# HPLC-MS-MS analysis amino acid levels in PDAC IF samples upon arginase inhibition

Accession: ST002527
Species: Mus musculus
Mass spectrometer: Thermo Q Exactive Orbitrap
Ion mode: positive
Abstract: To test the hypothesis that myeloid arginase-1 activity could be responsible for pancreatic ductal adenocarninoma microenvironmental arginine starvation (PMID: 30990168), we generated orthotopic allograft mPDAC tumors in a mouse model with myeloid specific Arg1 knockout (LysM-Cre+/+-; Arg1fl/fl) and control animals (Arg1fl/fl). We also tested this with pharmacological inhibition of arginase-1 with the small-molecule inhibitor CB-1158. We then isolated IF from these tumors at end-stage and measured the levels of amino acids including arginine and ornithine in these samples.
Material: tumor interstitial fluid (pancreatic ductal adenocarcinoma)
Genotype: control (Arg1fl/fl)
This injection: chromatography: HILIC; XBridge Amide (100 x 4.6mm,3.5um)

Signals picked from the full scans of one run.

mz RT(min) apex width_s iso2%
214.0585 9.09 3.3e6 12 -
218.0719 9.09 1.5e6 10 -
116.0705 9.11 4.3e6 20 -
203.0435 9.11 1.9e6 12 -
203.2227 9.11 1.1e6 10 -
241.0571 9.11 1.0e6 10 -
194.0323 9.11 1.0e6 12 8
94.9295 9.11 1.0e6 4 -
126.1025 9.14 1.5e6 28 -
360.1492 9.14 1.1e6 12 -
257.0311 9.16 5.1e6 9 -
198.0888 9.16 3.9e6 6 7
181.9613 9.16 1.0e6 12 15
185.9684 9.16 8.7e5 12 -
381.0784 9.16 8.7e5 13 9
79.9896 9.19 8.6e6 9 -
296.0654 9.19 2.1e6 9 10
240.9993 9.19 7.8e5 14 -
479.0554 9.24 1.0e6 10 15
212.8420 9.26 8.4e5 12 -
166.9505 9.28 4.3e6 16 14
112.8956 9.28 3.9e6 17 -
290.8831 9.28 1.7e6 12 24
114.8926 9.28 1.1e6 17 -
220.9012 9.28 1.0e6 13 -
372.8285 9.28 8.8e5 10 37
332.8935 9.31 3.7e7 12 27
430.8703 9.31 8.6e6 10 34
318.8779 9.31 1.4e6 10 25
308.8492 9.31 9.2e5 10 57
234.9168 9.33 7.5e7 13 21
176.8751 9.33 9.8e6 15 20
336.8893 9.33 1.1e6 10 -
238.9130 9.33 1.1e6 13 -
136.9400 9.35 1.7e8 16 15
79.9896 9.35 1.4e7 20 9
414.8965 9.35 1.1e7 7 26
94.9295 9.35 4.6e6 17 -
118.0861 9.35 2.0e6 48 -
122.9244 9.35 1.8e6 15 -
140.9361 9.35 9.5e5 15 -
356.8547 9.35 7.7e5 9 -
316.9197 9.38 3.6e7 9 20
104.9922 9.38 9.6e6 4 -
160.9012 9.38 4.9e6 10 -
274.9094 9.38 1.7e6 9 17
302.9042 9.38 8.7e5 9 -
218.9430 9.40 6.6e7 10 14
398.9224 9.40 1.4e7 7 20
64.0159 9.40 1.3e7 6 -
496.8995 9.40 3.6e6 7 10
258.9355 9.40 1.7e6 9 -
78.9556 9.40 1.4e6 9 -
340.8808 9.40 1.1e6 9 -
120.9661 9.43 4.8e7 17 7
300.9458 9.43 4.7e7 11 13
480.9255 9.43 7.1e6 9 23
161.9926 9.43 1.2e6 16 -
286.9303 9.43 1.2e6 10 -
180.9872 9.43 8.2e5 16 -
104.9922 9.45 8.2e7 4 -
382.9486 9.45 2.0e7 11 13
144.9273 9.45 3.1e6 14 -
150.9766 9.45 1.7e6 14 -
324.9069 9.45 1.3e6 9 10
464.9517 9.47 1.1e7 10 13
242.9615 9.47 2.0e6 17 -
284.9719 9.50 8.6e7 21 7
202.9690 9.50 7.4e7 20 7
270.9564 9.50 2.1e6 17 9
308.9329 9.50 1.6e6 28 -
390.9359 9.50 8.6e5 18 -
352.9593 9.50 8.3e5 20 -
64.0159 9.55 4.5e7 6 -
366.9746 9.55 3.7e7 21 6
448.9777 9.55 2.1e7 22 7
187.0025 9.59 1.3e6 27 -
104.9959 9.64 1.1e6 15 -
64.0159 9.66 6.1e7 14 -
336.9851 9.66 1.7e6 34 -
90.9766 9.66 1.4e6 42 -
135.0027 9.69 4.8e6 48 -
353.0051 9.69 1.8e6 32 -
299.0084 9.69 1.6e6 41 -
186.9950 9.71 2.8e8 42 -
268.9980 9.71 2.5e8 39 1
351.0007 9.71 1.0e8 34 -
433.0037 9.71 6.4e7 34 2
228.0216 9.71 3.3e6 39 -
172.9796 9.71 1.9e6 39 -
217.0056 9.71 1.1e6 42 -
64.0159 9.73 5.6e7 5 -
188.9992 9.73 2.2e6 39 -
418.9881 9.73 1.3e6 34 -
106.0455 9.75 1.3e6 48 -
146.0187 9.78 4.4e7 46 -
254.9825 9.78 5.3e6 35 -
186.9836 9.78 9.4e5 21 -
64.0159 9.80 6.0e7 13 -
187.9984 9.80 1.3e7 42 -
352.0041 9.80 8.9e6 32 -
268.9861 9.80 2.0e6 38 -
104.9922 9.82 2.3e8 25 -
62.9819 9.82 9.6e5 14 -
326.9565 9.82 9.2e5 48 -
187.0038 9.85 1.8e6 43 -
105.0421 9.92 3.0e7 46 -
165.0132 9.92 3.1e6 48 -
186.9867 9.92 2.1e6 28 -
244.9537 9.92 1.9e6 49 -
147.0220 9.92 1.8e6 45 -
62.9819 9.92 1.0e6 6 -
82.0262 9.92 9.8e5 52 -
268.9785 9.92 8.6e5 31 -
104.9884 9.97 1.4e6 13 -
187.0050 9.97 1.1e6 13 -
62.9818 10.01 1.2e6 6 -
64.0159 10.04 4.6e7 11 -
270.9772 10.10 1.1e6 43 -
80.9478 10.10 9.8e5 46 -
106.9714 10.10 9.2e5 42 -
104.9960 10.10 8.6e5 18 -
226.9875 10.13 9.7e6 48 -
292.9591 10.13 8.1e6 45 -
374.9618 10.13 4.7e6 44 2
456.9649 10.13 1.8e6 42 -
83.0603 10.25 3.7e6 56 -
64.0159 10.27 2.6e7 7 -
142.0263 10.29 1.9e6 13 -
80.9478 10.29 8.9e5 20 -
62.9819 10.32 1.7e6 31 -
128.9534 10.34 1.6e7 45 -
118.0861 10.34 1.7e6 15 -
185.9901 10.34 1.5e6 29 -
250.9488 10.34 1.1e6 16 -
116.0705 10.36 1.9e6 9 -
207.9719 10.36 9.3e5 30 -
146.1650 10.41 4.2e6 7 -
164.0081 10.44 1.4e6 38 -
144.9273 10.46 3.9e6 23 -
78.9556 10.46 1.3e6 30 -
126.1025 10.46 1.1e6 10 -
228.0368 10.46 8.2e5 21 -
112.0868 10.48 1.0e7 15 -
222.0047 10.51 8.5e5 62 -
206.0550 10.61 5.3e6 42 -
142.0263 10.61 3.5e6 57 -
104.1069 10.61 1.7e6 54 -
129.1021 10.61 7.8e5 29 -
83.0603 10.71 3.5e6 14 -
90.0549 10.71 1.8e6 18 -
118.0862 10.81 1.9e6 57 -
184.0731 10.91 2.1e7 58 -
222.0290 10.91 1.6e6 58 -
83.0603 10.99 3.5e6 8 -
185.0764 10.99 1.1e6 55 -
90.0549 11.01 1.8e6 31 -
81.0447 11.01 9.6e5 41 -
83.0603 11.14 3.3e6 32 -
123.0552 11.34 7.5e5 88 -
75.0756 11.65 2.0e6 6 -
203.1501 11.68 9.7e6 14 -
146.1650 11.70 7.6e6 27 -
83.0603 11.70 3.5e6 28 -
140.1019 11.73 1.1e6 12 -
122.0845 11.80 7.3e7 26 -
133.0971 11.80 1.2e7 26 -
116.0706 11.80 5.0e6 16 -
121.0811 11.80 2.4e6 13 -
140.1024 11.80 1.6e6 18 -
178.0636 11.80 8.9e5 22 -
139.1048 11.83 7.0e6 13 -
140.1135 11.83 1.5e6 29 -
115.0865 11.83 1.3e6 37 -
155.1267 11.85 1.9e6 4 -
60.0446 11.85 9.4e5 15 -
140.1078 11.87 2.1e8 28 -
122.0968 11.87 2.6e7 18 -
139.1109 11.87 2.1e6 26 17
279.2083 11.87 1.4e6 21 -
191.1387 11.87 9.1e5 21 -
121.0941 11.87 9.0e5 21 -
246.1809 11.90 3.1e6 21 -
118.0862 11.90 1.9e6 60 -
114.0662 11.90 1.6e6 19 -
75.0756 11.95 5.1e6 21 -
148.1159 12.00 1.6e6 9 -
357.2489 12.02 1.1e6 21 3
83.0603 12.04 3.8e6 9 -
137.1035 12.04 2.1e6 10 -
64.0159 12.04 1.2e6 40 -
185.1269 12.07 4.2e7 31 -
147.1126 12.07 2.5e7 30 -
155.1267 12.07 1.4e7 30 -
130.0862 12.07 6.7e6 31 -
175.1188 12.07 1.1e6 31 -
154.1234 12.07 8.8e5 28 -
137.1034 12.14 2.0e6 12 -
184.1237 12.14 2.0e6 31 -
189.1594 12.17 1.1e7 25 -
